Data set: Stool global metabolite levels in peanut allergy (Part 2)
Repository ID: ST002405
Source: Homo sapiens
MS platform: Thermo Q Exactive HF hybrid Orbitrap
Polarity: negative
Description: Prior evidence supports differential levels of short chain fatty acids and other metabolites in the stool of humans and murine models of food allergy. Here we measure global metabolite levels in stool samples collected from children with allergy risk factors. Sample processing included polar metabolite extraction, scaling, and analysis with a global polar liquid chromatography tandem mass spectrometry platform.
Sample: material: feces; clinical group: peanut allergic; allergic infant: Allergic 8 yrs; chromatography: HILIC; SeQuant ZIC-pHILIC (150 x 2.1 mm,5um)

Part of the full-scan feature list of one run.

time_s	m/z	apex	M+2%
434	197.056	9.6e4	-
434	243.098	9.0e4	-
434	127.039	6.2e4	-
434	225.007	4.9e4	-
436	211.769	2.3e5	-
436	153.030	1.1e5	-
436	451.256	5.3e4	-
437	71.013	1.9e5	-
437	146.045	5.0e4	-
437	174.576	4.0e4	-
439	258.134	4.7e4	-
439	219.087	4.5e4	-
439	91.054	4.0e4	-
440	311.125	2.5e5	-
440	212.104	1.5e5	-
440	220.061	4.0e4	-
441	93.033	1.6e5	-
441	131.060	8.0e4	-
441	101.023	7.3e4	-
441	165.060	4.7e4	-
441	94.996	4.0e4	-
443	90.970	1.2e5	-
443	161.081	1.1e5	-
443	167.058	5.8e4	-
443	150.055	4.3e4	-
445	244.118	6.2e4	-
445	129.073	5.5e4	-
445	142.411	4.6e4	-
446	130.059	2.7e5	-
446	90.970	1.5e5	-
446	374.120	6.5e4	-
446	228.018	5.4e4	-
446	172.007	5.4e4	-
448	174.076	1.6e5	-
448	136.407	1.1e5	-
448	146.057	5.7e4	-
448	480.246	5.1e4	-
448	395.119	4.7e4	-
448	215.140	4.4e4	-
448	96.976	4.1e4	-
448	296.062	4.0e4	-
448	141.739	4.0e4	-
449	287.077	1.4e5	-
449	121.029	1.3e5	-
449	254.114	9.6e4	-
449	244.032	9.6e4	-
449	227.067	9.3e4	-
449	365.171	7.2e4	-
449	298.078	6.7e4	-
449	388.092	5.6e4	-
449	260.077	5.1e4	-
449	269.114	4.4e4	-
449	204.107	4.2e4	-
451	314.124	2.0e5	-
451	355.113	2.0e5	-
451	215.082	1.6e5	-
451	335.124	1.5e5	-
451	234.073	1.2e5	-
451	115.076	1.1e5	-
451	205.115	9.4e4	-
451	213.112	8.0e4	-
451	377.120	7.5e4	-
451	206.082	7.5e4	-
451	174.040	7.0e4	-
451	95.979	6.7e4	-
451	199.170	6.4e4	-
451	183.102	6.3e4	-
451	98.024	5.8e4	-
451	239.140	5.4e4	-
451	262.129	5.0e4	-
451	150.055	4.7e4	-
451	177.022	4.4e4	-
451	324.119	4.4e4	-
451	187.097	4.2e4	-
452	122.065	1.0e5	-
452	411.239	9.9e4	-
452	244.130	6.8e4	-
452	259.068	6.6e4	-
452	159.029	5.9e4	-
452	129.055	5.9e4	-
452	151.083	5.4e4	-
452	74.024	5.2e4	-
452	94.029	4.8e4	-
452	204.055	4.1e4	-
454	259.082	2.1e5	-
454	121.029	1.4e5	-
454	125.035	1.2e5	-
454	235.170	6.4e4	-
454	247.057	6.0e4	-
454	304.130	5.8e4	-
454	306.119	5.3e4	-
454	292.195	5.0e4	-
454	201.164	4.7e4	-
454	155.754	4.5e4	-
454	100.070	4.2e4	-
454	268.067	4.0e4	-
456	143.107	2.0e5	-
456	157.050	2.0e5	-
456	281.099	1.4e5	-
456	115.075	1.4e5	-
456	182.094	1.1e5	-
456	244.082	1.0e5	-
456	273.098	9.6e4	-
456	143.070	9.6e4	-
456	300.093	9.4e4	-
456	368.083	9.1e4	-
456	275.150	7.7e4	-
456	259.118	7.7e4	-
456	453.249	7.5e4	-
456	267.123	6.9e4	-
456	133.086	6.4e4	-
456	155.034	6.3e4	-
456	151.754	6.0e4	-
456	239.113	6.0e4	-
456	197.020	6.0e4	-
456	325.125	5.8e4	-
456	96.976	5.7e4	-
456	586.219	5.2e4	-
456	249.142	5.0e4	-
456	113.060	4.4e4	-
456	248.077	4.4e4	-
456	252.099	4.3e4	-
456	77.938	4.1e4	-
456	86.358	4.0e4	-
458	100.553	2.3e5	-
458	365.196	1.2e5	-
458	184.061	1.2e5	-
458	239.128	1.1e5	-
458	196.072	1.0e5	-
458	96.969	9.5e4	-
458	208.097	8.3e4	-
458	220.072	7.9e4	-
458	260.114	7.6e4	-
458	103.039	6.4e4	-
458	273.134	6.3e4	-
458	308.135	6.2e4	-
458	257.139	6.1e4	-
458	291.094	4.6e4	-
458	170.079	4.4e4	-
459	131.084	2.0e5	-
459	157.123	1.9e5	-
459	144.066	1.6e5	-
459	131.070	1.5e5	-
459	191.030	1.5e5	-
459	142.050	1.4e5	-
459	188.056	1.3e5	-
459	140.082	1.3e5	-
459	421.146	1.1e5	-
459	126.016	1.0e5	-
459	260.063	9.9e4	-
459	171.138	9.4e4	-
459	261.182	8.5e4	-
459	135.044	6.8e4	-
459	124.039	5.4e4	-
459	267.083	4.9e4	-
459	211.115	4.5e4	-
461	127.039	2.6e5	-
461	150.016	2.4e5	-
461	91.039	2.3e5	-
461	245.139	2.1e5	-
461	122.065	1.5e5	-
461	171.138	9.0e4	-
461	287.150	7.7e4	-
461	115.039	7.3e4	-
461	135.073	7.0e4	-
461	101.023	6.3e4	-
461	388.109	6.0e4	-
461	323.098	5.8e4	-
461	168.066	5.5e4	-
461	130.101	5.5e4	-
461	215.128	5.2e4	-
461	157.061	5.1e4	-
462	277.050	2.4e5	22
462	128.061	2.1e5	-
462	202.046	2.0e5	-
462	134.048	1.3e5	-
462	116.928	6.6e4	-
462	265.082	5.1e4	-
462	100.034	5.0e4	-
462	143.082	4.8e4	-
462	96.223	4.4e4	-
462	77.941	4.3e4	-
464	257.078	2.5e5	-
464	305.087	1.5e5	-
464	129.032	1.0e5	-
464	283.093	8.5e4	-
464	130.439	8.4e4	-
464	129.735	8.3e4	-
464	119.034	7.1e4	-
464	198.077	7.0e4	-
464	149.045	6.9e4	-
464	288.109	6.1e4	-
464	128.379	6.0e4	-
464	127.691	5.5e4	-
464	192.087	5.2e4	-
464	169.097	5.0e4	-
464	107.877	4.6e4	-
466	268.094	1.8e5	-
466	191.001	1.7e5	-
466	202.047	1.7e5	-
